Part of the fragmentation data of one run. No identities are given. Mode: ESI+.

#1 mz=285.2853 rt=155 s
x: [147.0118, 156.1833, 163.7957, 239.2406, 239.9677, 240.0201, 242.0007, 244.0361, 253.0950, 263.0544, 265.0694, 265.2462, 283.1153, 285.2814]
intensity: [25, 23, 25, 22, 22, 24, 22, 22, 24, 28, 23, 22, 23, 100]

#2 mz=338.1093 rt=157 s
x: [115.9570, 131.0051, 134.8209, 170.9122, 215.0478, 222.0356, 225.0949, 290.8084, 298.2650, 300.8762, 301.0695, 319.0786, 323.1552, 338.1058]
intensity: [85, 73, 63, 62, 100, 65, 65, 62, 63, 48, 48, 80, 48, 90]

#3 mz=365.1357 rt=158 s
x: [150.0294, 221.0493, 272.8808, 289.0768, 289.1174, 291.0869, 294.1307, 301.0905, 334.9866, 340.0913, 343.1078, 365.1403]
intensity: [8, 12, 8, 10, 13, 13, 14, 6, 14, 4, 5, 100]

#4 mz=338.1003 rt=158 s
x: [159.0496, 181.7980, 225.1087, 243.1262, 256.0486, 303.1905]
intensity: [72, 100, 66, 51, 85, 89]

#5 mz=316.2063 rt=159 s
x: [149.0564, 150.0586, 169.0672, 170.0806, 203.0547, 205.1333, 218.0589, 223.0304, 239.0900, 281.0989, 293.0598, 298.1346, 301.1112, 314.1632]
intensity: [100, 33, 39, 39, 32, 32, 52, 42, 35, 33, 31, 46, 33, 36]

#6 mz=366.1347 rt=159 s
x: [115.0736, 181.0447, 192.0312, 211.0563, 223.0988, 252.0325, 283.1616, 292.1406, 292.9747, 300.8557, 304.1616, 307.1646, 326.9304, 332.0932]
intensity: [86, 66, 71, 52, 91, 89, 57, 62, 75, 100, 91, 68, 48, 64]

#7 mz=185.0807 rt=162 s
x: [109.0629, 118.9706, 123.0781, 135.9442, 141.0526, 141.9621, 153.0504, 159.9705, 164.9826, 165.0823, 166.0939, 167.1074, 183.0949, 183.1478]
intensity: [44, 33, 59, 29, 40, 29, 31, 100, 29, 44, 29, 37, 55, 36]

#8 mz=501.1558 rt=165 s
x: [94.9847, 147.0965, 167.1140, 185.0788, 218.0531, 249.0241, 280.0523, 298.1898, 303.1248, 405.3319, 421.0776, 421.1511, 474.1194, 498.1750]
intensity: [85, 65, 61, 85, 95, 69, 100, 73, 63, 81, 68, 65, 65, 66]

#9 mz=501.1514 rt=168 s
x: [137.0594, 163.0660, 181.0612, 183.0565, 200.9872, 203.0636, 283.1454, 293.0638, 354.9849, 357.0504, 406.9489, 411.3411, 418.1263, 501.1550]
intensity: [14, 16, 15, 14, 14, 13, 14, 14, 14, 16, 13, 16, 13, 100]

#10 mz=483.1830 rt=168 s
x: [107.0891, 182.0481, 223.0933, 265.1447, 267.1612, 312.0155, 316.7656, 337.1293, 338.1114, 363.0135, 369.0949, 409.9980, 476.1851, 483.1865]
intensity: [98, 65, 69, 76, 69, 73, 63, 71, 63, 73, 68, 73, 76, 100]

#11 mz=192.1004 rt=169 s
x: [95.0488, 107.9870, 118.0413, 122.0625, 125.9611, 133.0683, 149.9663, 150.0913, 156.9559, 161.0643, 164.0740, 171.9864, 174.0940, 192.0993]
intensity: [24, 22, 18, 13, 17, 17, 15, 26, 27, 21, 16, 17, 18, 100]

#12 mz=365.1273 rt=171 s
x: [153.0529, 167.0718, 193.9808, 209.0820, 255.0180, 269.9889, 284.0266, 285.2354, 300.1624, 319.1715, 346.9567, 350.1710, 363.3242, 365.1322]
intensity: [33, 33, 38, 33, 28, 32, 33, 36, 35, 27, 48, 40, 29, 100]

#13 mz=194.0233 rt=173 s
x: [89.1022, 119.9408, 130.8754, 133.1025, 134.0609, 135.0522, 146.0964, 149.0885, 152.9494, 153.0430, 169.0569, 184.0620, 192.1010, 194.0272]
intensity: [21, 19, 27, 19, 27, 20, 19, 26, 21, 29, 24, 24, 100, 48]

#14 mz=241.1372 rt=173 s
x: [98.1077, 123.0759, 129.0941, 135.0869, 163.0733, 177.1030, 180.0793, 183.0643, 198.9997, 205.1165, 219.0063, 229.0782, 239.1264, 241.1373]
intensity: [35, 29, 29, 27, 33, 26, 33, 26, 37, 28, 33, 38, 81, 100]

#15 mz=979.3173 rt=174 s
x: [225.0951, 337.9659, 440.9223, 482.3062, 498.2192, 498.6547, 501.1571, 502.1550, 503.1677, 507.1260, 573.1359, 580.1090, 581.1305, 692.6427]
intensity: [15, 14, 15, 18, 15, 17, 100, 25, 17, 15, 17, 15, 15, 15]

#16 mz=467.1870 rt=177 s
x: [110.0399, 147.9813, 213.0562, 221.0818, 222.9977, 241.1330, 250.0788, 251.1359, 266.1531, 274.0163, 284.0733, 288.1841, 380.1229, 409.1030]
intensity: [67, 70, 60, 100, 70, 68, 63, 62, 68, 78, 68, 65, 73, 71]

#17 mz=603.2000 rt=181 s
x: [181.0473, 182.0611, 183.0292, 200.0341, 215.0712, 260.0386, 263.0934, 299.3075, 347.1528, 351.1209, 377.1677, 431.1139, 459.1060, 507.0271]
intensity: [65, 64, 56, 65, 100, 56, 61, 53, 52, 55, 65, 52, 56, 72]

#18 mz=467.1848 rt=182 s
x: [97.0283, 119.0508, 133.0634, 153.0379, 213.1171, 241.1392, 243.0845, 278.1997, 296.1661, 298.0760, 317.2290, 375.1217, 456.1298, 467.1851]
intensity: [24, 26, 23, 25, 24, 24, 26, 26, 29, 33, 24, 31, 24, 100]

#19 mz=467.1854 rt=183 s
x: [108.0013, 128.0559, 213.0649, 256.0009, 267.1249, 267.1574, 283.1588, 331.0894, 357.1965, 371.1466, 391.0384, 391.1959, 396.9843, 467.1877]
intensity: [18, 16, 13, 15, 15, 14, 12, 14, 12, 13, 12, 14, 12, 100]

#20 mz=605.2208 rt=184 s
x: [106.8748, 294.1342, 322.1044, 338.1086, 341.0501, 345.9932, 365.1523, 397.2064, 431.1555, 471.1033, 500.0868, 603.1887, 603.2216, 605.2158]
intensity: [39, 48, 39, 36, 35, 39, 45, 35, 38, 39, 50, 64, 68, 100]

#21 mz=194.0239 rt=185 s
x: [120.0825, 125.0623, 130.0047, 153.0898, 163.0454, 163.0759, 174.0227, 184.8216, 192.1031]
intensity: [85, 89, 83, 100, 50, 96, 33, 93, 98]

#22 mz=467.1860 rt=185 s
x: [153.1243, 163.0377, 165.0951, 177.0526, 202.9980, 209.0228, 281.1357, 283.1483, 331.0386, 385.1453, 399.0292, 424.3470, 445.3214, 467.1868]
intensity: [22, 12, 12, 15, 12, 14, 11, 23, 12, 16, 14, 11, 14, 100]

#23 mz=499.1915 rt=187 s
x: [136.8904, 185.0815, 213.2074, 215.0130, 250.0837, 265.1087, 265.1346, 271.0967, 295.9941, 329.1259, 343.1080, 358.1301, 497.1691, 499.1946]
intensity: [20, 21, 22, 20, 26, 22, 23, 32, 20, 20, 21, 20, 32, 100]

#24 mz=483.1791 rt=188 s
x: [152.1015, 177.0580, 182.0639, 192.0782, 233.9996, 251.1361, 283.0881, 309.1709, 314.0963, 406.1349, 434.2277, 465.0192, 481.2605, 483.1841]
intensity: [13, 13, 14, 14, 13, 13, 18, 14, 16, 14, 19, 13, 18, 100]

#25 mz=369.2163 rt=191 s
x: [94.0403, 190.8306, 196.0322, 197.0738, 197.1201, 201.0940, 208.2063, 237.0417, 269.0312, 289.1004, 320.0964, 349.0579, 367.1672, 367.2014]
intensity: [46, 26, 29, 47, 30, 32, 41, 41, 33, 27, 45, 29, 55, 100]

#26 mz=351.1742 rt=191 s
x: [122.0732, 130.0637, 149.0947, 155.0191, 224.0303, 266.0817, 274.0492, 310.0865, 317.1796, 320.0963, 321.1050, 329.1221, 349.1286, 349.1618]
intensity: [96, 70, 70, 100, 72, 78, 76, 72, 83, 82, 94, 70, 85, 70]

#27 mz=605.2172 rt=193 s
x: [175.0402, 221.0136, 226.0994, 243.0454, 265.0858, 271.0852, 275.0648, 363.1355, 373.1353, 404.1022, 437.1810, 589.4265, 603.2103, 605.2189]
intensity: [20, 17, 17, 17, 18, 20, 16, 21, 17, 21, 20, 18, 72, 100]

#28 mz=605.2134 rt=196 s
x: [201.0800, 243.0704, 269.0640, 279.1203, 295.0804, 319.0860, 346.0451, 378.1078, 397.0081, 410.7473, 584.4651, 602.2332, 603.2035, 605.2170]
intensity: [12, 12, 15, 12, 11, 13, 12, 11, 12, 12, 12, 11, 18, 100]

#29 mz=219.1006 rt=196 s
x: [94.0751, 129.0827, 141.0904, 157.0753, 158.0722, 159.0433, 174.0595, 176.0186, 183.0966, 184.0404, 191.0781, 202.9725, 217.1014, 219.1012]
intensity: [37, 33, 32, 26, 28, 28, 29, 35, 30, 27, 53, 28, 33, 100]

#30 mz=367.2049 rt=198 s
x: [99.0425, 149.9271, 184.0379, 205.0850, 217.0140, 234.1032, 245.0606, 305.1242, 312.0081, 315.2863, 347.1941, 350.2008, 365.1346, 367.2076]
intensity: [29, 43, 33, 33, 30, 34, 31, 31, 32, 30, 30, 32, 100, 51]

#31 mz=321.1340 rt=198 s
x: [115.0801, 211.0218, 211.0999, 243.0613, 247.0838, 249.1435, 253.9702, 264.0502, 270.0739, 271.9777, 275.1247, 279.1205, 281.0858, 287.1075]
intensity: [100, 98, 67, 71, 78, 59, 69, 63, 69, 78, 71, 61, 90, 65]

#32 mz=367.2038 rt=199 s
x: [106.0719, 121.0989, 164.0839, 171.1752, 181.0502, 262.1453, 277.0691, 291.1584, 332.9971, 339.1671, 339.6915, 349.0878, 365.1326, 365.2386]
intensity: [31, 25, 32, 24, 26, 21, 22, 23, 23, 24, 22, 24, 100, 33]

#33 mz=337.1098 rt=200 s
x: [130.9118, 135.0551, 151.0942, 196.9609, 207.1451, 208.9883, 241.0484, 277.1387, 288.1909, 295.0497, 298.8843, 335.1439, 335.1896, 337.1050]
intensity: [18, 21, 18, 20, 28, 21, 25, 18, 21, 22, 18, 21, 22, 100]

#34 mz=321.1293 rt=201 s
x: [135.8815, 149.0485, 163.1089, 168.0594, 245.1913, 249.1433, 279.2267, 280.9821, 281.0923, 301.1526, 319.1144, 319.1676, 319.3846, 321.1271]
intensity: [33, 38, 33, 55, 40, 48, 35, 43, 47, 47, 60, 34, 38, 100]

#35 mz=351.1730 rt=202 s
x: [129.0532, 151.0378, 181.0527, 209.9617, 219.0680, 237.0170, 252.1650, 253.0666, 276.0428, 310.0945, 312.0920, 349.1577, 349.1966, 351.1763]
intensity: [36, 48, 40, 37, 40, 35, 40, 49, 53, 47, 49, 35, 47, 100]

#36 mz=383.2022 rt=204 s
x: [127.0711, 144.9964, 155.0809, 206.0719, 237.1088, 253.0759, 306.0594, 313.0948, 337.1170, 345.1676, 367.2186, 381.0892, 381.1313, 381.1941]
intensity: [48, 52, 40, 64, 48, 47, 51, 59, 51, 49, 43, 61, 39, 100]

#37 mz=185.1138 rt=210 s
x: [116.9775, 127.0749, 129.8596, 136.0673, 141.0621, 145.8512, 153.0554, 153.0924, 156.0170, 163.1217, 166.0967, 166.1582, 167.1037, 185.1146]
intensity: [11, 14, 11, 11, 10, 12, 12, 11, 10, 12, 10, 11, 10, 100]

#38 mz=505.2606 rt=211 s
x: [120.9873, 139.0342, 200.0654, 211.1700, 212.1654, 223.0455, 263.1260, 267.1589, 285.1750, 291.1144, 317.0735, 332.2169, 349.9141, 417.6825]
intensity: [39, 48, 36, 48, 47, 41, 40, 100, 37, 43, 40, 43, 44, 45]

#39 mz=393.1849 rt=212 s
x: [141.0504, 149.0233, 151.0406, 167.0806, 168.0752, 191.1169, 202.0806, 209.1324, 269.1361, 279.1074, 374.6678, 391.2173, 391.3066, 393.1880]
intensity: [24, 38, 24, 38, 32, 29, 32, 26, 26, 30, 24, 41, 27, 100]

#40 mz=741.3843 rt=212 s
x: [267.0667, 271.9745, 281.8406, 316.0821, 381.2224, 402.1688, 417.1215, 438.2021, 479.2300, 481.2626, 577.6387, 586.1801, 650.1940, 741.3895]
intensity: [35, 32, 37, 30, 30, 34, 31, 31, 30, 31, 29, 35, 33, 100]

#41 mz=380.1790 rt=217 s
x: [112.0893, 135.0963, 157.0854, 183.1156, 227.0585, 245.0669, 246.2398, 248.1388, 269.1556, 273.7366, 333.1354, 341.1202, 353.0223, 361.0970]
intensity: [39, 33, 30, 40, 30, 29, 38, 100, 33, 30, 32, 29, 32, 37]

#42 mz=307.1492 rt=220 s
x: [99.9358, 119.0184, 144.0468, 163.1090, 195.1023, 249.0995, 258.0816, 261.0831, 263.1195, 266.2735, 290.1507, 303.1491, 305.1378, 307.1522]
intensity: [8, 8, 6, 7, 7, 7, 7, 9, 7, 6, 6, 7, 11, 100]

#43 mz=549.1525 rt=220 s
x: [177.1349, 193.0864, 288.0830, 307.1639, 323.1486, 397.1353, 429.2238, 451.8346, 503.1719, 535.9918, 538.8340, 545.7695, 545.7969, 549.1590]
intensity: [26, 26, 20, 50, 21, 21, 21, 20, 24, 23, 28, 21, 22, 100]

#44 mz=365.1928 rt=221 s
x: [105.0393, 155.1035, 233.1115, 265.0505, 276.0730, 285.1010, 310.1862, 312.6941, 318.1838, 318.3969, 325.1302, 331.2598, 351.1885, 365.1945]
intensity: [51, 50, 100, 48, 49, 52, 70, 50, 59, 56, 51, 53, 54, 62]

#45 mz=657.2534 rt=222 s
x: [107.0478, 181.0494, 191.0810, 279.1270, 283.0680, 308.1633, 323.1986, 325.0867, 367.8909, 409.2321, 444.1590, 515.1583, 546.5305, 604.1741]
intensity: [29, 100, 26, 27, 27, 33, 33, 27, 29, 26, 33, 28, 30, 26]

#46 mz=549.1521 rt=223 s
x: [129.0758, 175.0428, 193.8918, 207.0131, 207.0704, 245.0477, 267.9972, 277.0622, 367.1425, 435.0777, 459.1101, 502.2741, 508.9873, 549.1545]
intensity: [14, 13, 13, 13, 12, 12, 13, 12, 14, 15, 14, 12, 28, 100]

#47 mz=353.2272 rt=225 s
x: [107.0868, 155.1058, 183.1100, 206.9073, 214.0479, 250.1464, 252.1398, 279.1634, 295.0529, 295.1559, 307.8242, 346.8673, 351.1826, 353.2261]
intensity: [19, 21, 16, 23, 18, 17, 18, 17, 19, 21, 19, 24, 40, 100]

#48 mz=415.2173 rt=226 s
x: [156.8982, 178.1321, 181.9618, 193.1278, 205.1266, 212.0464, 232.7771, 233.0787, 234.0822, 301.0663, 343.2443, 358.0998, 363.1380, 371.1313]
intensity: [2, 3, 2, 2, 10, 2, 3, 100, 11, 2, 2, 2, 2, 3]

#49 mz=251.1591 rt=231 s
x: [117.9957, 147.0845, 169.0208, 175.1142, 179.0020, 213.1319, 216.9465, 217.0814, 220.1153, 227.0704, 230.1097, 233.1631, 249.1111, 251.1622]
intensity: [32, 33, 30, 31, 33, 30, 30, 31, 39, 30, 33, 32, 45, 100]

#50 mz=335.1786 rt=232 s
x: [103.8736, 135.0575, 175.1010, 176.0372, 209.1524, 223.1346, 241.1257, 269.1751, 293.1452, 309.0479, 331.1330, 333.1340, 333.1668, 333.2515]
intensity: [64, 93, 52, 57, 59, 59, 54, 64, 61, 57, 97, 55, 100, 52]

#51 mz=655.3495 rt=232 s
x: [127.0355, 377.1603, 379.1691, 425.6848, 442.0139, 455.1193, 534.5779, 543.1716, 575.1965, 652.3481, 652.8762, 653.2322, 653.3663, 655.3470]
intensity: [39, 39, 47, 36, 37, 47, 45, 37, 40, 39, 40, 52, 64, 100]

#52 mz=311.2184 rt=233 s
x: [127.0712, 128.8295, 138.1039, 210.1233, 215.1559, 233.1477, 245.0074, 249.1464, 266.1790, 276.1983, 289.2696, 291.1208, 295.1487, 311.2147]
intensity: [35, 39, 38, 32, 31, 33, 32, 30, 38, 38, 36, 30, 31, 100]

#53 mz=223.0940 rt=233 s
x: [113.0690, 120.0519, 134.8626, 150.0896, 168.2039, 182.1524, 183.1019, 189.0202, 198.1329, 205.1263, 206.1264, 207.1393, 218.1793, 218.9473]
intensity: [61, 64, 56, 70, 89, 74, 61, 77, 100, 67, 57, 72, 56, 61]

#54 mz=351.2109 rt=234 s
x: [105.0330, 235.0934, 236.0964, 248.1076, 251.1264, 274.1876, 281.1623, 293.1373, 312.3102, 315.1410, 333.2195, 349.1624, 349.1910, 351.2130]
intensity: [10, 18, 10, 11, 16, 11, 10, 11, 10, 10, 10, 19, 15, 100]

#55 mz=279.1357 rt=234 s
x: [107.0498, 119.0748, 129.0691, 143.0808, 151.0770, 175.0771, 178.0763, 197.0600, 199.0698, 211.0779, 217.1105, 223.0720, 263.1289, 279.1375]
intensity: [34, 33, 40, 33, 31, 34, 41, 40, 37, 51, 37, 31, 31, 100]

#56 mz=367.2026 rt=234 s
x: [173.9150, 183.1073, 185.1544, 251.1228, 275.9569, 277.1717, 300.8556, 309.1654, 331.1602, 333.2039, 349.1954, 365.1342, 365.1897, 367.2029]
intensity: [18, 17, 16, 27, 20, 15, 29, 37, 16, 18, 15, 67, 27, 100]

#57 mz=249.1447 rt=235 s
x: [88.9519, 129.0148, 130.0864, 164.0252, 169.1164, 181.1331, 196.1349, 202.8959, 205.0648, 211.0620, 231.1280, 247.1054, 247.1319, 249.1438]
intensity: [20, 19, 16, 16, 20, 16, 22, 23, 23, 22, 21, 18, 35, 100]

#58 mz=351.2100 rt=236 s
x: [116.0235, 142.0755, 171.0657, 214.1411, 230.1094, 235.0912, 253.9952, 284.0463, 324.1041, 324.1543, 336.2189, 349.1546, 349.1936, 351.2117]
intensity: [13, 10, 10, 13, 14, 14, 12, 11, 13, 11, 11, 18, 13, 100]

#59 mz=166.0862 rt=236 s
x: [98.0741, 124.9576, 125.9876, 138.0557, 139.0527, 152.8509, 155.8080, 164.0787, 166.0843]
intensity: [15, 11, 34, 27, 5, 10, 14, 17, 100]

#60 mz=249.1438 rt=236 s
x: [86.0143, 92.0131, 119.0812, 147.9836, 171.1022, 173.0944, 191.0972, 205.0847, 211.0677, 223.0868, 231.1703, 240.1806, 247.1269, 249.1445]
intensity: [33, 26, 35, 27, 33, 35, 30, 25, 40, 37, 23, 42, 30, 100]

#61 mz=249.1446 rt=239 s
x: [145.0565, 189.0831, 191.0726, 192.9895, 206.0950, 206.1329, 227.1152, 229.1202, 231.0312, 231.1311, 233.1507, 242.0567, 247.1292, 249.1439]
intensity: [22, 28, 25, 26, 26, 56, 32, 22, 22, 22, 24, 25, 47, 100]

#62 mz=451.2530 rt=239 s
x: [223.1315, 224.0481, 235.9673, 249.1438, 251.1706, 272.1185, 290.1471, 341.1639, 360.1780, 409.9730, 413.2133, 424.1132, 435.5182, 449.2120]
intensity: [39, 41, 55, 39, 39, 39, 42, 53, 39, 40, 44, 45, 47, 100]

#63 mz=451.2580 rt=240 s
x: [107.0127, 208.9622, 225.1009, 249.1572, 251.0506, 265.0015, 285.1847, 296.0658, 335.1833, 357.8850, 363.1872, 433.1371, 435.2669, 449.2404]
intensity: [51, 55, 56, 65, 58, 59, 55, 56, 52, 56, 58, 53, 69, 100]

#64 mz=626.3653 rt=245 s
x: [137.0602, 151.0363, 177.1080, 205.1159, 255.0778, 318.1511, 371.1422, 383.7125, 413.2029, 444.9261, 505.1595, 565.1721, 623.8668, 624.3090]
intensity: [61, 60, 57, 58, 55, 66, 65, 72, 58, 66, 61, 67, 100, 57]

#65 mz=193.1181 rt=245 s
x: [105.0676, 135.0544, 135.1215, 149.0703, 169.0904, 176.1532, 177.0101, 193.1167]
intensity: [31, 30, 42, 53, 38, 37, 33, 100]

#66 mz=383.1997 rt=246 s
x: [122.0380, 125.0488, 142.0352, 152.1135, 153.1266, 157.1450, 171.1204, 184.8918, 244.1451, 265.1441, 292.1234, 349.1656, 381.1824, 381.2025]
intensity: [42, 43, 40, 39, 48, 40, 40, 45, 39, 52, 44, 38, 62, 100]

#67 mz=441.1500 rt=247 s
x: [124.0781, 133.0866, 146.0410, 188.1083, 205.0363, 231.9367, 271.0919, 298.1552, 303.1211, 392.4289, 424.2403, 425.1591, 439.2164, 441.1527]
intensity: [23, 25, 21, 21, 23, 26, 22, 22, 22, 25, 23, 28, 30, 100]

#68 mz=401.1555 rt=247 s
x: [89.9571, 111.0045, 125.0600, 163.0352, 179.1110, 185.1220, 216.1117, 247.0648, 259.1568, 326.1626, 329.1798, 330.1241, 367.1085, 399.1951]
intensity: [40, 41, 45, 50, 42, 42, 40, 40, 47, 44, 41, 51, 45, 100]

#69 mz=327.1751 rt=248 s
x: [99.0404, 135.1170, 193.1232, 195.1439, 215.1969, 229.1444, 267.2637, 285.2744, 285.3025, 291.2059, 295.1385, 308.1561, 311.2174, 327.1781]
intensity: [15, 15, 16, 17, 16, 15, 16, 24, 18, 15, 17, 21, 18, 100]

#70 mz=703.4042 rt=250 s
x: [121.0636, 195.0685, 315.1513, 320.1601, 373.1119, 375.1658, 393.2134, 428.2750, 618.4833, 622.0126, 626.4034, 662.3372, 700.9315, 703.4113]
intensity: [72, 64, 76, 65, 75, 67, 80, 67, 69, 69, 68, 72, 100, 95]

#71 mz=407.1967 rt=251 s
x: [87.9074, 107.0867, 159.0845, 171.1020, 197.0276, 266.1333, 267.0985, 291.2190, 321.2115, 334.7677, 353.6613, 355.1075, 390.1842, 405.1959]
intensity: [62, 82, 78, 69, 65, 69, 80, 65, 63, 85, 74, 71, 63, 100]

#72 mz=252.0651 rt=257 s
x: [115.9570, 148.0490, 170.9538, 195.0130, 206.0149, 209.9848, 215.8483, 216.9286, 217.1221, 232.0623, 233.1172, 235.9488, 244.0580, 252.0668]
intensity: [6, 6, 6, 6, 9, 9, 6, 6, 6, 7, 7, 6, 6, 100]

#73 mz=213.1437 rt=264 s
x: [133.1020, 135.1182, 136.1181, 153.1340, 154.0936, 157.0751, 160.0173, 176.1534, 193.1649, 194.1635, 195.1381, 201.0939, 211.1313, 213.1475]
intensity: [55, 50, 21, 28, 20, 27, 21, 30, 25, 23, 20, 32, 45, 100]

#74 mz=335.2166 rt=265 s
x: [108.9734, 123.0790, 125.0933, 148.0223, 163.9818, 191.1027, 251.1704, 273.1535, 277.1516, 278.1333, 279.1234, 333.2017, 333.2491, 335.2183]
intensity: [41, 49, 41, 48, 43, 44, 47, 43, 53, 67, 51, 51, 85, 100]

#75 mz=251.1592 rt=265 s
x: [121.8600, 146.0603, 153.0946, 172.9635, 186.0493, 216.8730, 217.1193, 233.1143, 235.1975, 249.1525, 251.1614]
intensity: [9, 4, 9, 8, 7, 11, 11, 11, 9, 43, 100]

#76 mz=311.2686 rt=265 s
x: [112.1144, 135.1169, 161.0968, 165.1283, 177.0367, 191.1056, 241.1935, 251.1717, 268.9855, 293.2577, 309.1281, 309.1695, 309.2261, 311.2662]
intensity: [26, 23, 31, 31, 27, 24, 25, 30, 25, 31, 22, 25, 25, 100]

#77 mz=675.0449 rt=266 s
x: [221.0551, 265.1636, 322.2115, 337.1905, 347.0565, 362.2282, 401.1151, 484.7787, 484.8576, 580.3532, 589.6441, 644.4403, 657.2586, 673.4015]
intensity: [36, 40, 37, 48, 37, 47, 43, 40, 43, 43, 37, 43, 40, 100]

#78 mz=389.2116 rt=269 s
x: [131.0871, 135.0776, 167.0675, 201.1081, 266.1011, 274.0755, 279.8655, 335.1651, 337.9694, 371.2193, 381.2373, 387.1378, 387.2808, 389.2090]
intensity: [36, 32, 34, 39, 41, 35, 34, 33, 34, 30, 40, 33, 31, 100]

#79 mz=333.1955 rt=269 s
x: [123.0825, 133.0611, 139.0481, 189.1680, 190.9955, 219.1712, 233.1537, 251.0759, 259.1920, 268.0592, 299.1251, 313.9514, 331.1722, 331.2232]
intensity: [67, 86, 100, 67, 84, 77, 70, 89, 77, 70, 84, 70, 77, 74]

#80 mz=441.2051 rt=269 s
x: [110.0670, 141.0927, 218.8413, 250.0614, 261.1063, 262.1065, 287.1612, 361.6943, 367.1656, 388.3940, 413.1224, 438.2903, 439.2241, 441.2056]
intensity: [19, 17, 15, 15, 20, 36, 17, 18, 18, 17, 22, 17, 16, 100]

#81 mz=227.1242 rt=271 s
x: [83.9212, 99.0444, 100.9551, 107.0849, 173.0449, 176.0742, 177.8614, 187.0063, 207.0306, 209.1538, 210.1524, 215.0948, 225.1490, 227.1254]
intensity: [33, 16, 19, 17, 21, 21, 21, 16, 17, 30, 16, 20, 22, 100]

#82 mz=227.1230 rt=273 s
x: [77.9910, 127.0759, 139.0084, 154.0568, 165.8249, 177.0978, 179.0659, 182.0882, 182.1231, 185.1980, 191.1443, 193.1224, 209.1467, 227.1251]
intensity: [34, 42, 42, 34, 37, 45, 46, 44, 36, 40, 36, 37, 41, 100]

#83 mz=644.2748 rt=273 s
x: [111.9797, 151.0723, 181.0510, 282.0444, 301.0908, 343.1055, 344.1025, 361.1990, 526.7014, 596.2507, 599.8379, 610.8215, 625.2597, 642.3056]
intensity: [27, 27, 100, 32, 44, 29, 44, 26, 31, 29, 26, 26, 27, 27]

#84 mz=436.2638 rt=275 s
x: [141.0525, 147.1205, 189.1241, 213.1083, 226.0724, 258.1131, 311.1434, 321.1725, 321.2118, 323.1838, 331.1832, 339.1814, 351.8895, 407.6548]
intensity: [78, 78, 92, 82, 82, 83, 80, 80, 85, 80, 100, 77, 88, 85]

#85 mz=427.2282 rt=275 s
x: [99.0442, 143.0830, 153.1313, 211.0964, 231.1035, 245.0444, 259.1051, 277.1680, 336.1236, 341.1560, 351.8332, 402.8943, 425.2121, 427.2325]
intensity: [26, 27, 27, 23, 29, 25, 28, 24, 28, 25, 27, 24, 32, 100]

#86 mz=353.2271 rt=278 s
x: [115.0524, 137.1311, 141.0172, 143.0786, 152.9717, 160.0729, 201.0575, 234.9657, 283.9897, 299.1322, 303.1664, 310.1581, 351.2109, 353.2270]
intensity: [22, 18, 19, 19, 19, 16, 18, 21, 17, 20, 17, 19, 23, 100]

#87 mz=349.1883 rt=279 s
x: [75.9393, 203.1059, 215.0422, 221.1915, 232.0733, 240.2395, 276.1357, 293.1622, 294.2196, 311.2097, 321.2693, 331.2052, 333.2406, 347.1773]
intensity: [43, 35, 53, 36, 39, 38, 37, 40, 45, 38, 38, 37, 40, 100]

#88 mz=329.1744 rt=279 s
x: [77.9699, 88.8694, 186.9790, 198.0659, 256.3163, 261.1280, 278.1071, 286.2750, 292.1884, 309.1633, 310.2667, 320.1465, 327.1884, 329.1709]
intensity: [40, 40, 31, 41, 31, 32, 31, 31, 30, 33, 31, 31, 34, 100]

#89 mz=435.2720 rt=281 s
x: [124.0096, 208.1405, 211.8872, 257.1010, 291.1926, 326.1934, 330.2102, 331.1875, 338.2077, 377.6748, 379.6655, 433.2206, 433.2596, 435.2706]
intensity: [25, 24, 31, 27, 24, 26, 33, 28, 29, 34, 27, 35, 33, 100]

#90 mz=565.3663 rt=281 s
x: [172.1246, 174.8431, 308.1564, 313.1871, 322.1798, 349.2071, 353.1533, 370.0971, 462.1097, 496.2668, 557.2616, 563.2756, 563.3436, 565.3679]
intensity: [41, 30, 31, 39, 39, 36, 33, 37, 31, 31, 37, 100, 49, 61]

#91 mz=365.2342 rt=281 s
x: [161.0995, 167.0701, 187.1507, 195.1163, 256.8234, 277.0859, 294.1549, 322.1405, 345.1426, 345.1981, 362.1530, 363.1950, 363.2069, 365.2291]
intensity: [61, 63, 57, 53, 61, 63, 63, 80, 59, 55, 66, 62, 53, 100]

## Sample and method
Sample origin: Homo sapiens
Acquired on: maXis
Material: skin swab
Extract: ethanol-water (1:1)
Method: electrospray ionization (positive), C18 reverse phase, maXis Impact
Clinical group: healthy
Dataset: 3D molecular analysis of skin surface -man -Woman. MS/MS Data
